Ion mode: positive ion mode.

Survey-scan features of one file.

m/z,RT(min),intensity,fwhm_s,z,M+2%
599.643,18.06,9.4e0,4,-,-
552.667,18.06,9.1e0,4,-,-
154.004,18.06,6.1e0,3,-,-
480.726,18.07,3.4e1,15,-,-
112.020,18.07,2.5e1,7,-,-
127.462,18.07,1.3e1,3,-,-
337.865,18.07,6.1e0,5,-,-
494.818,18.08,2.1e1,3,-,-
264.873,18.08,9.1e0,4,-,-
143.962,18.09,3.4e1,4,-,-
318.797,18.09,3.0e1,3,-,-
509.728,18.09,2.7e1,5,-,-
153.000,18.09,1.5e1,6,-,-
289.892,18.09,1.4e1,5,-,-
300.894,18.09,1.4e1,4,-,-
275.893,18.10,3.1e1,2,-,-
160.973,18.10,1.2e1,4,-,-
330.799,18.10,8.1e0,7,-,-
291.861,18.10,1.3e1,4,-,-
176.972,18.10,1.1e1,5,-,-
136.464,18.10,1.0e1,3,-,-
172.960,18.12,8.1e0,4,-,-
101.509,18.12,7.1e0,3,-,-
214.903,18.12,5.1e0,3,-,-
241.887,18.13,2.7e1,3,-,-
185.991,18.13,1.2e1,5,-,-
235.876,18.13,9.1e0,6,-,-
513.720,18.13,6.3e0,5,-,-
193.929,18.14,1.3e1,6,-,-
151.953,18.14,1.2e1,10,-,-
581.652,18.14,1.0e1,5,-,-
146.981,18.15,8.9e0,3,-,-
131.939,18.15,7.9e0,6,-,-
117.935,18.16,1.8e1,4,-,-
171.999,18.16,2.3e1,2,-,-
141.002,18.16,1.1e1,11,-,-
100.509,18.17,1.9e1,5,-,-
217.863,18.17,1.4e1,7,-,-
263.865,18.18,3.4e1,6,-,-
117.961,18.18,1.6e1,7,-,-
124.956,18.18,8.1e0,5,-,-
137.965,18.19,9.1e0,5,-,-
560.646,18.19,6.1e0,4,-,-
478.758,18.19,5.5e0,3,-,-
223.990,18.21,9.1e0,3,-,-
108.967,18.21,8.9e0,5,-,-
143.962,18.24,4.0e1,19,-,-
100.512,18.24,1.0e1,11,-,-
125.967,18.24,7.7e0,5,-,-
408.797,18.25,4.4e1,3,-,-
421.798,18.25,6.8e0,6,-,-
225.896,18.25,6.5e0,6,-,-
151.947,18.26,1.0e1,3,-,-
153.953,18.26,8.6e0,5,-,-
125.961,18.26,6.1e0,3,-,-
159.972,18.27,3.9e1,11,-,-
112.960,18.27,2.6e1,4,-,-
146.941,18.27,7.1e0,3,-,-
129.953,18.27,6.1e0,5,-,-
126.971,18.27,1.4e1,6,-,-
115.965,18.28,2.6e1,5,-,-
157.999,18.28,1.1e1,6,-,-
217.860,18.28,7.1e0,6,-,-
103.962,18.28,6.1e0,7,-,-
291.854,18.28,6.1e0,3,-,-
112.017,18.29,1.0e1,5,-,-
263.870,18.30,2.9e1,6,-,-
115.971,18.30,2.6e1,4,-,-
262.861,18.31,1.5e1,4,-,-
107.950,18.31,6.5e0,5,-,-
111.019,18.32,1.9e1,8,-,-
184.988,18.32,1.7e1,4,-,-
318.798,18.32,1.0e1,5,-,-
101.966,18.32,6.1e0,4,-,-
117.938,18.32,2.4e1,12,-,-
193.925,18.32,1.4e1,9,-,-
131.934,18.32,6.1e0,3,-,-
130.011,18.32,5.1e0,4,-,-
241.889,18.34,2.8e1,10,-,-
112.963,18.34,1.5e1,5,-,-
140.997,18.34,1.2e1,3,-,-
201.011,18.34,7.1e0,4,-,-
264.871,18.35,7.1e0,7,-,-
288.891,18.36,6.1e0,2,-,-
145.938,18.37,4.1e1,7,-,-
100.934,18.38,1.1e1,5,-,-
112.960,18.39,1.5e1,8,-,-
406.809,18.39,7.1e0,5,-,-
146.938,18.40,1.6e1,4,-,-
137.958,18.40,6.3e0,4,-,-
305.897,18.41,8.4e0,4,-,-
115.969,18.42,2.1e1,6,-,-
234.952,18.43,8.1e0,4,-,-
256.896,18.43,1.3e1,3,-,-
261.873,18.43,7.1e0,6,-,-
201.003,18.43,6.2e0,3,-,-
135.944,18.45,2.0e1,5,-,-
149.951,18.45,1.0e1,5,-,-
100.505,18.45,7.1e0,3,-,-
218.871,18.45,5.1e0,5,-,-
291.867,18.47,1.0e1,3,-,-
100.934,18.47,9.1e0,4,-,-
186.963,18.48,3.8e1,4,-,-
111.022,18.48,1.1e1,9,-,-
144.981,18.48,7.1e0,5,-,-
102.093,18.49,6.1e0,4,-,-
140.958,18.50,1.5e1,4,-,-
264.882,18.52,7.1e0,4,-,-
112.954,18.53,9.2e0,11,-,-
117.938,18.54,3.0e1,6,-,-
235.878,18.54,1.1e1,6,-,-
287.888,18.54,1.1e1,5,-,-
186.954,18.54,4.7e1,3,-,-
182.982,18.54,2.8e1,8,-,-
193.924,18.54,1.4e1,6,-,-
115.970,18.55,1.3e1,6,-,-
107.953,18.56,1.3e1,9,-,-
246.870,18.59,2.2e1,4,-,-
305.892,18.59,8.1e0,5,-,-
241.891,18.60,1.8e1,4,-,-
158.006,18.60,1.2e1,8,-,-
140.993,18.62,9.9e0,5,-,-
263.866,18.63,2.1e1,8,-,-
303.876,18.63,1.1e1,3,-,-
276.903,18.64,1.1e1,4,-,-
117.935,18.65,3.0e1,5,-,-
195.925,18.67,9.1e0,3,-,-
126.971,18.67,6.0e0,5,-,-
118.944,18.68,4.5e1,54,-,-
128.950,18.68,3.9e1,4,1,-
143.960,18.68,3.7e1,7,-,-
163.943,18.69,1.7e1,6,-,-
115.963,18.69,1.2e1,2,-,-
111.974,18.71,1.0e1,2,-,-
408.794,18.72,1.3e1,6,-,-
111.026,18.72,7.1e0,7,-,-
128.954,18.73,4.6e1,7,-,-
453.798,18.73,1.1e1,3,-,-
117.937,18.75,2.8e1,6,-,-
107.948,18.75,1.2e1,3,-,-
111.967,18.75,1.1e1,4,-,-
102.091,18.76,8.1e0,6,-,-
142.962,18.77,4.1e1,9,-,-
130.968,18.78,4.6e1,27,-,-
146.940,18.78,2.1e1,7,-,-
159.969,18.78,1.7e1,7,-,-
114.973,18.80,1.3e1,4,-,-
149.961,18.82,8.1e0,4,-,-
185.981,18.82,7.1e0,4,-,-
101.969,18.83,5.5e0,11,-,-
163.942,18.84,1.5e1,5,-,-
262.864,18.84,1.4e1,3,-,-
154.962,18.84,8.9e0,5,-,-
135.946,18.85,2.8e1,18,-,-
100.936,18.85,1.2e1,5,-,-
111.967,18.85,6.1e0,4,-,-
143.962,18.89,4.7e1,9,-,-
107.953,18.89,1.8e1,14,-,-
263.872,18.91,1.9e1,10,-,-
241.887,18.91,1.3e1,9,-,-
235.872,18.91,1.1e1,5,-,-
262.873,18.92,1.1e1,5,-,-
154.972,18.92,1.1e1,6,-,-
139.963,18.96,2.1e1,5,-,-
453.789,18.97,1.2e1,4,-,-
102.091,18.97,1.2e1,4,-,-
100.933,18.97,1.1e1,3,-,-
117.937,18.99,3.1e1,7,-,-
155.003,18.99,1.0e1,5,-,-
246.865,19.00,1.7e1,3,-,-
142.960,19.01,2.0e1,6,-,-
163.942,19.01,1.9e1,12,-,-
107.956,19.02,1.9e1,4,-,-
135.949,19.05,3.0e1,15,-,-
139.967,19.05,2.2e1,4,-,-
100.933,19.06,1.1e1,3,-,-
304.898,19.07,5.1e0,3,-,-
241.891,19.08,1.5e1,3,-,-
186.959,19.09,3.4e1,9,-,-
236.945,19.12,8.1e0,4,-,-
102.095,19.13,8.1e0,4,-,-
263.868,19.14,1.4e1,3,-,-
142.964,19.16,2.3e1,7,-,-
140.958,19.16,6.1e0,6,-,-
146.940,19.17,1.8e1,4,-,-
420.792,19.17,6.1e0,2,-,-
182.971,19.19,1.0e1,5,-,-
108.963,19.19,6.1e0,3,-,-
260.872,19.20,5.8e0,4,-,-
142.967,19.21,2.0e1,12,-,-
145.935,19.22,4.4e1,4,-,-
107.951,19.22,2.0e1,20,-,-
184.988,19.23,6.1e0,5,-,-
117.939,19.24,4.5e1,11,-,-
130.966,19.24,3.2e1,5,-,-
128.953,19.25,4.1e1,29,-,-
113.968,19.25,4.5e1,4,-,-
140.964,19.25,8.2e0,3,-,-
186.960,19.28,3.0e1,4,-,-
241.888,19.28,1.2e1,4,-,-
146.942,19.30,2.4e1,5,-,-
182.963,19.30,1.6e1,4,-,-
195.920,19.31,6.1e0,4,-,-
246.872,19.33,8.1e0,6,-,-
145.937,19.34,3.5e1,6,-,-
112.957,19.34,8.1e0,6,-,-
281.048,19.36,6.1e0,4,-,-
163.938,19.37,1.5e1,5,-,-
149.956,19.37,6.1e0,6,-,-
116.957,19.39,6.1e0,3,-,-
106.995,19.39,5.5e0,4,-,-
113.964,19.45,4.8e1,5,-,-
115.967,19.46,8.1e0,5,-,-
